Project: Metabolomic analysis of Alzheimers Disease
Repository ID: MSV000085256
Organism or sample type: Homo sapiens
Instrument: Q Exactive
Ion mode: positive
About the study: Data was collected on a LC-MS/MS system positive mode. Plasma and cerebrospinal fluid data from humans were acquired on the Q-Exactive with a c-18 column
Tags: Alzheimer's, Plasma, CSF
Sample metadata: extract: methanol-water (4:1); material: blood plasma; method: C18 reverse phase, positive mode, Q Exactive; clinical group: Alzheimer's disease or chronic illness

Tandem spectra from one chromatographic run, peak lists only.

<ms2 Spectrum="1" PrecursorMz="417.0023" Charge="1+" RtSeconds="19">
<mz>62.9825 80.9484 90.9770 96.9223 98.9195 112.8960 114.8934 132.0029 180.9041 191.0406 199.9906 204.0240 222.8659 226.0067 232.8967 255.0326 269.0482 295.0256 309.0410 323.0200 335.0198 337.0355 353.0312 359.0437 381.0256</mz>
<y>4 3 1 21 1 4 2 1 1 2 27 2 2 1 2 10 4 1 2 7 2 6 3 8 100</y>
</ms2>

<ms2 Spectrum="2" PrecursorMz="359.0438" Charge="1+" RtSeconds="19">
<mz>62.9825 96.9223 132.0032 134.0189 138.0526 146.0188 160.0345 175.0453 178.0084 189.0609 191.0403 199.9906 204.0243 226.0061 228.0214 241.0167 243.0331 255.0327 257.0483 269.0483 271.0640 283.0276 287.0589 301.0383 313.0382 315.0536 341.0324 359.0436</mz>
<y>7 1 8 4 4 3 2 1 1 2 1 17 12 4 1 1 2 7 7 50 2 1 15 12 2 5 1 100</y>
</ms2>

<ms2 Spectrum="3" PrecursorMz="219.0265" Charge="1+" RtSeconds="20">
<mz>62.9825 80.9486 82.9455 85.0289 86.0325 86.9937 90.9772 98.9758 116.9862 134.9972 135.0071 158.9968 159.0084 159.0505 172.9534 176.9414 177.0066 177.0197 177.0610 190.9637 196.0213 202.0569 205.0248 219.0282</mz>
<y>8 3 100 4 3 4 25 14 11 4 2 1 2 35 3 2 1 2 24 1 2 2 1 2</y>
</ms2>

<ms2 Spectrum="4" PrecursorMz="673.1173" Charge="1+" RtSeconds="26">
<mz>66.0519 132.0036 138.0530 175.0450 178.0087 199.9905 203.0771 204.0243 217.0553 221.0872 233.0510 233.1907 235.8294 247.0664 279.0568 315.0799 337.0620 359.0420 381.0260 673.1101</mz>
<y>1 3 3 2 2 8 4 9 3 2 2 2 2 4 4 68 100 5 35 4</y>
</ms2>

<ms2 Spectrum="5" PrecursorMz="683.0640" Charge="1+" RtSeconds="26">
<mz>72.0816 315.0807 316.0840 331.0461 353.0257 390.9838 408.9841 683.0563</mz>
<y>9 29 9 4 5 100 18 12</y>
</ms2>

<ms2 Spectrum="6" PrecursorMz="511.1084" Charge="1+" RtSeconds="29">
<mz>59.9013 199.0764 217.0866 225.0549 243.0650 251.0350 259.1162 261.0771 269.0442 285.0471 287.0546 287.0834 305.0652 331.0449 349.0555 370.8319 476.1507 489.5855</mz>
<y>2 7 3 16 19 3 3 5 13 2 43 3 17 100 6 2 2 2</y>
</ms2>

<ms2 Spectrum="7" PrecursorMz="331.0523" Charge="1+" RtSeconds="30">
<mz>56.9656 125.1074 128.0019 130.0177 142.0174 144.0333 146.0125 156.0327 164.0230 172.0283 181.0647 183.0437 197.0597 199.0389 199.0754 200.0231 201.0547 213.0545 217.0860 225.0546 231.0657 243.0652 251.0341 261.0756 269.0443 287.0549 305.0655 331.0514</mz>
<y>25 9 4 4 5 5 3 4 8 5 10 3 4 3 20 6 8 3 10 51 5 52 4 12 30 79 28 100</y>
</ms2>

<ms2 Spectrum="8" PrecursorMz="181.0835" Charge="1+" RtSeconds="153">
<mz>56.9655 57.9356 98.9618 111.9685 116.9723 116.9973 121.1013 134.9973 135.0077 135.0803 139.9890 140.0684 148.9619 181.0856</mz>
<y>7 8 7 4 100 4 5 4 11 6 26 16 6 39</y>
</ms2>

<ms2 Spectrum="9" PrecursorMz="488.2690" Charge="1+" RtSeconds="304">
<mz>61.9577 135.8860 215.1497 240.2012 426.2661 444.2784 470.2578 488.2688</mz>
<y>4 5 5 5 6 11 12 100</y>
</ms2>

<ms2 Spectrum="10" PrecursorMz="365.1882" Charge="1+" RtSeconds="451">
<mz>55.0348 67.0549 69.0703 81.0705 83.0857 90.9481 95.0495 95.0861 121.1013 133.1013 151.0201 243.0689 269.0858 279.1048 281.1198 283.1358 297.1150 299.1306 301.1459 309.1465 319.1565 324.1610 337.1672 342.1721 347.2941</mz>
<y>2 3 3 5 2 3 5 5 2 5 3 2 2 10 23 10 5 20 100 3 64 9 4 4 11</y>
</ms2>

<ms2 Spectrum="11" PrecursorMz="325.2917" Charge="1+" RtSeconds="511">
<mz>75.0267 81.0008 81.0705 83.0860 93.0371 97.1019 107.0525 111.0477 116.0527 284.2948 325.2918</mz>
<y>25 1 1 1 100 1 1 2 5 4 28</y>
</ms2>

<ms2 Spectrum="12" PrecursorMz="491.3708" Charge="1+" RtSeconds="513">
<mz>70.9884 148.0943 172.8494 211.1303 239.1616 275.1996 303.2301 323.2560 356.1165 450.2570</mz>
<y>5 6 5 100 56 14 40 29 6 6</y>
</ms2>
